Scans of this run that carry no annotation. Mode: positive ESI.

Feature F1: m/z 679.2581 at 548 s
- 149.056,2
- 337.103,39
- 338.104,15
- 339.107,2
- 365.134,100
- 366.138,35
- 367.139,5
- 383.139,2
- 675.479,3
- 677.454,5

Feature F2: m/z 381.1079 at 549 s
- 140.998,8
- 207.062,7
- 226.954,5
- 243.941,8
- 324.333,7
- 333.287,7
- 337.111,6
- 337.847,8
- 338.092,8
- 343.281,9
- 350.829,9
- 357.192,7
- 365.157,9
- 367.264,8
- 379.150,13
- 381.108,100

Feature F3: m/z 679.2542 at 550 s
- 97.065,2
- 283.261,3
- 291.189,2
- 337.103,48
- 338.107,7
- 339.107,3
- 365.134,100
- 366.136,26
- 367.140,4
- 663.450,2
- 664.472,2
- 676.430,2
- 676.604,2

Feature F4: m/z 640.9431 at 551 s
- 115.111,6
- 173.153,7
- 175.129,5
- 215.162,4
- 243.175,16
- 272.200,5
- 289.239,5
- 301.218,5
- 301.715,7
- 330.733,5
- 347.274,6
- 359.759,5
- 365.133,9
- 389.228,9
- 429.285,5
- 480.835,5
- 544.390,6
- 601.434,7
- 622.418,6
- 623.982,5
- 629.453,9
- 629.958,13
- 630.453,6
- 637.463,10
- 637.967,94
- 638.468,100
- 638.557,7
- 638.972,44
- 639.153,4
- 640.945,66

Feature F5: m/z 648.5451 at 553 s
- 107.967,4
- 109.104,4
- 113.096,4
- 117.090,10
- 157.082,5
- 175.136,5
- 185.159,6
- 199.151,4
- 214.154,4
- 230.092,4
- 234.173,11
- 245.101,5
- 282.138,5
- 291.217,4
- 295.231,5
- 313.202,4
- 323.295,18
- 324.207,4
- 335.111,5
- 337.022,4
- 337.104,100
- 338.105,25
- 339.102,4
- 349.248,5
- 350.263,4
- 361.224,4
- 395.360,4
- 421.305,4
- 475.271,4
- 542.217,4
- 579.440,4
- 631.507,6
- 645.471,8
- 646.448,4
- 646.478,8
- 648.539,7

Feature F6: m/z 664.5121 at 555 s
- 133.982,17
- 175.128,24
- 183.900,14
- 198.129,12
- 233.088,12
- 269.715,13
- 325.205,28
- 330.242,13
- 331.215,20
- 341.214,13
- 342.213,13
- 347.367,13
- 349.211,13
- 351.839,13
- 353.077,23
- 365.131,20
- 367.133,13
- 395.366,30
- 396.381,15
- 422.886,13
- 647.505,18
- 648.878,14
- 654.919,12
- 656.001,37
- 656.497,18
- 657.493,13
- 658.463,13
- 659.450,12
- 659.802,12
- 661.446,13
- 661.500,15
- 662.179,13
- 662.824,27
- 664.504,100

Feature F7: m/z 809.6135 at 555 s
- 97.066,14
- 115.111,26
- 117.091,25
- 123.082,14
- 173.151,23
- 175.132,20
- 183.138,13
- 184.068,14
- 233.175,30
- 234.185,13
- 283.261,59
- 307.252,12
- 309.147,15
- 335.214,12
- 337.098,23
- 337.266,12
- 365.132,40
- 379.229,12
- 408.814,12
- 418.319,16
- 454.240,16
- 466.869,17
- 467.931,14
- 495.329,13
- 563.381,13
- 644.767,13
- 801.527,13
- 806.070,13
- 806.586,15
- 807.541,17
- 807.579,28
- 807.628,18
- 808.012,19
- 808.103,14
- 809.614,100

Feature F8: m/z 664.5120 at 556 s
- 91.048,4
- 105.070,4
- 115.110,9
- 117.089,8
- 119.109,5
- 173.152,6
- 175.132,8
- 217.190,4
- 233.172,8
- 243.177,4
- 249.211,4
- 272.194,4
- 335.210,4
- 337.098,6
- 359.254,4
- 365.132,8
- 367.142,7
- 369.262,4
- 609.933,5
- 645.510,5
- 655.993,9
- 656.497,11
- 656.996,5
- 658.967,4
- 659.475,5
- 660.503,4
- 661.517,6
- 662.479,9
- 662.941,5
- 664.506,100

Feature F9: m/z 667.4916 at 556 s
- 115.109,9
- 159.076,4
- 173.153,7
- 175.131,7
- 214.159,5
- 233.174,9
- 243.184,5
- 269.154,4
- 284.254,5
- 302.216,4
- 365.133,6
- 366.139,8
- 380.767,5
- 543.394,10
- 603.417,4
- 632.938,4
- 645.580,5
- 655.988,8
- 656.506,6
- 658.978,8
- 663.993,5
- 664.508,68
- 665.011,100
- 665.512,40
- 665.797,4
- 667.488,56

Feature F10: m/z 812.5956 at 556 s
- 115.110,10
- 173.155,20
- 175.131,9
- 215.158,7
- 231.199,10
- 233.175,10
- 269.718,8
- 291.219,8
- 299.729,8
- 306.998,7
- 328.751,7
- 346.216,7
- 365.138,18
- 366.141,8
- 375.290,7
- 439.218,7
- 600.469,9
- 714.556,7
- 779.537,7
- 801.093,12
- 802.119,7
- 805.167,7
- 806.714,7
- 809.074,9
- 809.432,9
- 809.520,9
- 809.614,100
- 809.952,7
- 810.116,71
- 810.618,50
- 812.596,79

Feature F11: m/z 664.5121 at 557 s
- 115.113,5
- 116.115,2
- 117.091,3
- 173.153,10
- 175.130,2
- 214.149,2
- 231.191,2
- 233.174,2
- 269.719,4
- 298.737,3
- 322.120,2
- 337.102,2
- 365.135,3
- 393.232,3
- 621.415,2
- 655.995,13
- 656.494,6
- 656.998,3
- 657.498,4
- 658.472,5
- 658.970,4
- 659.159,2
- 659.473,4
- 661.468,3
- 662.986,2
- 664.508,100

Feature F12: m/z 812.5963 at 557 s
- 115.073,7
- 115.111,14
- 117.090,10
- 173.153,31
- 175.132,21
- 202.111,6
- 203.161,6
- 214.154,7
- 231.155,6
- 231.193,9
- 233.171,10
- 267.223,6
- 269.714,8
- 280.231,6
- 328.824,7
- 337.104,6
- 341.078,6
- 355.069,6
- 366.130,8
- 372.288,6
- 373.259,7
- 385.835,7
- 395.245,6
- 414.825,6
- 428.292,6
- 445.306,11
- 528.413,6
- 675.413,7
- 802.710,6
- 807.810,7
- 809.615,84
- 809.840,6
- 810.119,100
- 810.612,64
- 812.592,55

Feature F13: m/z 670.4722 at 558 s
- 115.110,6
- 173.154,2
- 174.153,3
- 214.156,3
- 231.194,3
- 243.175,3
- 255.153,3
- 289.233,2
- 311.212,3
- 325.196,3
- 365.132,2
- 366.132,4
- 427.302,3
- 448.288,2
- 505.378,2
- 563.363,2
- 658.467,7
- 658.970,3
- 659.474,4
- 666.509,3
- 666.986,88
- 667.488,100
- 667.988,47
- 668.488,14
- 668.941,3
- 670.467,23

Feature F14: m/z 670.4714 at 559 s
- 115.111,6
- 116.113,3
- 173.153,5
- 174.167,3
- 243.176,3
- 245.140,3
- 311.219,4
- 340.270,2
- 365.133,4
- 545.369,3
- 653.538,2
- 658.470,7
- 658.986,5
- 659.473,4
- 659.982,3
- 666.424,2
- 666.987,67
- 667.488,100
- 667.991,34
- 668.489,20
- 670.468,25

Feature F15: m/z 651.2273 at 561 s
- 139.109,3
- 149.100,4
- 153.091,3
- 173.151,4
- 175.135,4
- 185.132,3
- 195.098,3
- 216.926,3
- 232.201,4
- 243.134,3
- 243.171,3
- 243.941,3
- 244.945,3
- 255.241,3
- 272.707,3
- 289.240,3
- 323.289,3
- 327.203,3
- 327.764,3
- 337.103,100
- 338.108,21
- 339.108,5
- 340.105,3
- 355.289,3
- 359.227,3
- 365.133,4
- 379.246,12
- 381.260,5
- 389.259,4
- 411.365,4
- 412.364,3
- 428.674,3
- 642.426,3
- 648.535,3
- 649.379,3
- 649.489,3

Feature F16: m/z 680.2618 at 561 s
- 337.103,46
- 338.107,8
- 339.108,3
- 365.135,100
- 366.137,39
- 367.140,3
- 379.249,2
- 677.449,3
- 677.514,2
- 678.452,3

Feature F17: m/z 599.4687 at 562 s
- 107.087,3
- 123.114,3
- 149.056,3
- 161.091,3
- 167.108,3
- 195.100,2
- 277.185,3
- 295.190,6
- 296.191,4
- 317.172,3
- 365.131,4
- 411.360,100
- 412.363,35
- 413.369,6
- 597.528,2

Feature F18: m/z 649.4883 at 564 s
- 115.109,3
- 191.065,2
- 215.062,2
- 234.175,3
- 245.110,2
- 257.903,2
- 299.740,2
- 305.251,2
- 334.304,2
- 335.225,4
- 337.103,100
- 338.106,14
- 339.114,4
- 366.132,3
- 447.911,2
- 487.326,2
- 646.522,3
- 647.491,4
- 649.485,11

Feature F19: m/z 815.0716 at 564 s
- 117.090,8
- 131.073,5
- 173.152,11
- 174.155,5
- 185.132,5
- 189.162,5
- 231.192,8
- 255.197,5
- 272.199,6
- 301.209,5
- 309.224,5
- 337.104,7
- 365.135,27
- 371.238,9
- 387.276,6
- 445.306,5
- 561.403,5
- 736.543,5
- 768.562,5
- 795.565,7
- 810.640,6
- 811.117,13
- 811.552,5
- 811.632,13
- 812.091,90
- 812.196,6
- 812.591,100
- 813.095,84
- 815.074,67

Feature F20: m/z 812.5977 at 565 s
- 99.081,4
- 115.111,7
- 117.091,7
- 173.151,16
- 174.151,4
- 175.131,5
- 185.131,5
- 231.196,6
- 233.171,7
- 283.265,6
- 337.097,4
- 347.274,3
- 349.261,3
- 365.135,10
- 366.138,3
- 371.245,4
- 445.314,3
- 561.393,3
- 801.098,3
- 808.686,5
- 808.945,3
- 809.268,3
- 809.518,3
- 809.614,91
- 809.677,6
- 810.117,75
- 810.408,3
- 810.499,3
- 810.615,45
- 812.595,100

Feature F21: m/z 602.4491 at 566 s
- 105.066,5
- 121.109,5
- 141.111,5
- 151.114,6
- 183.138,5
- 197.975,5
- 243.212,5
- 259.909,5
- 261.108,7
- 277.181,5
- 297.198,5
- 307.196,5
- 309.210,5
- 317.172,100
- 318.172,14
- 319.185,13
- 319.217,5
- 335.181,5
- 338.096,5
- 365.135,24
- 366.135,5
- 367.150,5
- 379.333,5
- 406.321,5
- 413.320,5
- 503.321,5
- 536.380,5
- 538.348,5
- 546.405,5
- 587.501,5
- 593.440,5
- 598.449,12
- 599.434,7
- 599.499,6
- 599.967,5
- 602.446,18

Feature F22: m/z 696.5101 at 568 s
- 115.110,7
- 117.090,7
- 173.153,28
- 174.156,10
- 185.132,7
- 195.109,10
- 197.108,8
- 233.174,10
- 243.174,7
- 244.164,9
- 269.865,7
- 289.262,8
- 299.736,8
- 309.294,7
- 337.096,12
- 349.250,7
- 353.080,10
- 377.229,7
- 378.227,9
- 458.990,7
- 543.389,8
- 608.804,7
- 659.493,10
- 685.010,18
- 685.510,11
- 687.474,10
- 693.416,12
- 693.528,100
- 694.032,66
- 694.187,7
- 694.535,71
- 696.508,76

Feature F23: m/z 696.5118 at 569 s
- 107.964,4
- 115.111,13
- 117.090,8
- 173.153,17
- 174.168,4
- 231.194,12
- 233.172,6
- 281.247,6
- 298.738,6
- 301.218,4
- 309.286,4
- 311.220,5
- 329.260,4
- 371.241,3
- 381.105,6
- 382.115,4
- 396.243,5
- 429.273,4
- 480.387,4
- 679.563,4
- 685.014,11
- 685.527,6
- 686.016,14
- 686.542,4
- 687.495,4
- 687.996,10
- 693.530,87
- 693.810,4
- 693.871,7
- 694.031,100
- 694.330,4
- 694.530,52
- 696.512,71

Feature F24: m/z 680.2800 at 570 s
- 337.104,56
- 338.105,11
- 339.110,3
- 365.135,100
- 366.138,23
- 367.140,4

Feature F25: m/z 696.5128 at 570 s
- 115.071,2
- 115.111,9
- 117.089,3
- 157.122,2
- 173.153,11
- 185.136,3
- 231.194,7
- 232.197,3
- 233.174,4
- 255.236,2
- 289.238,3
- 309.277,3
- 327.763,5
- 365.137,4
- 371.236,3
- 381.110,3
- 681.473,2
- 685.013,6
- 685.515,5
- 686.017,3
- 687.501,5
- 693.030,3
- 693.530,99
- 693.668,3
- 693.792,2
- 693.860,5
- 694.032,100
- 694.535,41
- 696.510,91

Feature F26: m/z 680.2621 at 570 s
- 337.103,60
- 338.107,12
- 339.113,3
- 365.135,100
- 366.138,23
- 367.139,5

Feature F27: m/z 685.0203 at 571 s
- 101.091,11
- 115.110,23
- 117.088,10
- 173.151,60
- 174.158,19
- 231.196,34
- 243.181,10
- 270.228,10
- 278.732,10
- 289.234,16
- 298.742,16
- 299.255,15
- 337.107,12
- 339.110,10
- 365.137,18
- 366.138,31
- 367.145,29
- 386.302,11
- 400.258,10
- 401.218,11
- 450.114,12
- 482.366,10
- 501.885,11
- 678.947,10
- 679.154,11
- 680.476,11
- 681.524,24
- 681.847,14
- 682.182,18
- 682.822,15
- 683.019,14
- 683.167,10
- 683.493,29
- 685.017,100

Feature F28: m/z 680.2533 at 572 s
- 297.174,2
- 337.103,44
- 338.106,6
- 339.112,2
- 365.134,100
- 365.297,2
- 366.138,16
- 367.137,5
- 676.473,2

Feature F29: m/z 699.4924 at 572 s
- 115.111,4
- 173.154,8
- 214.158,5
- 301.218,4
- 309.272,4
- 337.098,3
- 365.130,4
- 369.266,4
- 372.246,6
- 427.300,5
- 429.288,4
- 485.348,3
- 632.943,3
- 662.506,3
- 679.470,3
- 687.494,5
- 688.499,3
- 695.373,3
- 695.523,5
- 696.008,79
- 696.404,5
- 696.511,100
- 696.904,3
- 697.008,68
- 697.514,23
- 699.487,30

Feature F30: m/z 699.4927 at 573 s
- 115.111,3
- 117.092,3
- 173.152,7
- 243.176,2
- 309.276,2
- 311.218,2
- 365.131,2
- 369.254,2
- 387.271,2
- 687.997,4
- 688.496,2
- 695.516,2
- 696.008,54
- 696.509,100
- 697.013,55
- 697.508,16
- 699.489,20

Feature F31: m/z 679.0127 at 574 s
- 243.101,2
- 337.103,52
- 338.107,9
- 339.110,4
- 365.135,100
- 366.138,25
- 367.139,5
- 679.005,3

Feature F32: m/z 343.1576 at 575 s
- 105.033,27
- 107.966,3
- 120.958,3
- 130.107,3
- 133.079,3
- 163.074,100
- 164.079,12
- 175.022,3
- 291.152,3
- 302.013,3
- 309.196,5
- 311.217,4
- 327.073,2
- 328.083,3
- 341.211,3
- 341.261,5

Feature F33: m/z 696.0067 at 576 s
- 101.098,2
- 115.111,7
- 117.089,2
- 173.153,9
- 175.131,4
- 231.196,4
- 232.200,2
- 233.171,3
- 234.174,2
- 269.718,3
- 289.231,3
- 301.213,2
- 330.234,2
- 337.107,2
- 347.269,2
- 371.238,3
- 381.110,3
- 685.015,6
- 685.516,5
- 686.029,3
- 686.521,2
- 688.003,2
- 692.554,2
- 693.014,2
- 693.531,70
- 693.860,3
- 694.034,70
- 694.200,3
- 696.010,100

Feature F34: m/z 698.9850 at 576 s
- 163.076,2
- 167.109,2
- 173.153,7
- 231.195,4
- 311.216,3
- 337.106,3
- 343.150,3
- 345.199,3
- 360.185,3
- 365.136,3
- 371.246,3
- 602.425,2
- 679.494,3
- 685.605,2
- 686.495,2
- 687.507,4
- 687.993,3
- 695.198,3
- 695.522,4
- 695.909,2
- 696.008,80
- 696.293,3
- 696.510,100
- 697.011,36
- 697.108,3
- 698.989,42

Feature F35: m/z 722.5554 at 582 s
- 107.965,5
- 115.111,12
- 117.088,8
- 173.153,7
- 207.133,5
- 231.190,8
- 233.173,8
- 283.260,13
- 298.739,5
- 307.262,8
- 308.262,11
- 337.101,10
- 349.259,8
- 365.130,15
- 379.150,6
- 381.110,29
- 382.111,10
- 483.371,6
- 636.846,5
- 714.037,6
- 714.547,10
- 718.593,6
- 719.490,6
- 719.575,6
- 719.890,8
- 720.005,7
- 720.222,6
- 720.623,12
- 722.552,100

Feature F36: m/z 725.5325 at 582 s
- 115.110,19
- 117.087,10
- 141.107,8
- 173.151,10
- 175.126,6
- 231.194,17
- 233.175,18
- 257.128,7
- 290.251,6
- 337.104,24
- 338.108,11
- 364.762,8
- 365.131,7
- 366.149,9
- 381.110,20
- 381.252,7
- 382.111,9
- 659.462,8
- 685.434,9
- 714.237,7
- 714.526,9
- 715.045,16
- 717.663,11
- 718.110,7
- 722.314,24
- 722.552,100
- 723.051,94
- 723.325,9
- 723.559,81
- 723.861,6
- 725.529,76

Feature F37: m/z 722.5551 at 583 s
- 115.110,3
- 117.088,7
- 173.152,14
- 174.153,3
- 231.193,5
- 233.175,3
- 283.266,4
- 337.104,4
- 379.149,3
- 381.110,9
- 382.114,3
- 383.116,3
- 488.336,2
- 521.407,3
- 628.435,3
- 689.566,3
- 714.041,6
- 714.542,5
- 717.013,3
- 717.170,3
- 717.499,4
- 719.541,3
- 720.218,3
- 720.546,6
- 720.621,6
- 722.550,100

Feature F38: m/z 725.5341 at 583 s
- 115.111,8
- 116.118,7
- 117.091,7
- 118.093,5
- 173.153,9
- 175.130,7
- 231.193,6
- 233.175,10
- 365.134,5
- 369.264,4
- 377.233,6
- 381.108,8
- 382.124,9
- 389.242,6
- 430.285,5
- 546.368,5
- 714.035,9
- 714.556,4
- 715.047,6
- 717.017,5
- 721.537,4
- 722.325,10
- 722.397,4
- 722.475,5
- 722.553,100
- 723.051,65
- 723.184,8
- 723.331,6
- 723.556,49
- 725.530,88

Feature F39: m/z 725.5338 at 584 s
- 115.110,10
- 116.114,5
- 117.089,12
- 173.152,23
- 174.153,5
- 175.133,5
- 292.225,4
- 311.215,5
- 337.099,10
- 365.132,5
- 367.264,4
- 369.253,4
- 427.305,5
- 429.281,4
- 714.038,4
- 714.540,5
- 715.031,6
- 716.527,5
- 721.328,4
- 721.867,5
- 722.075,4
- 722.204,10
- 722.326,7
- 722.551,83
- 723.052,100
- 723.305,4
- 723.555,55
- 725.530,92

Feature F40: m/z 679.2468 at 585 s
- 337.103,52
- 338.105,12
- 365.135,100
- 366.137,24
- 367.141,4

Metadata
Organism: Homo sapiens
MS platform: maXis
Study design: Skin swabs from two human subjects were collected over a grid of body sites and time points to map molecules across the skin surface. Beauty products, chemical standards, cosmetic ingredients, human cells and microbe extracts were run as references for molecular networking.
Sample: material: skin swab
Dataset: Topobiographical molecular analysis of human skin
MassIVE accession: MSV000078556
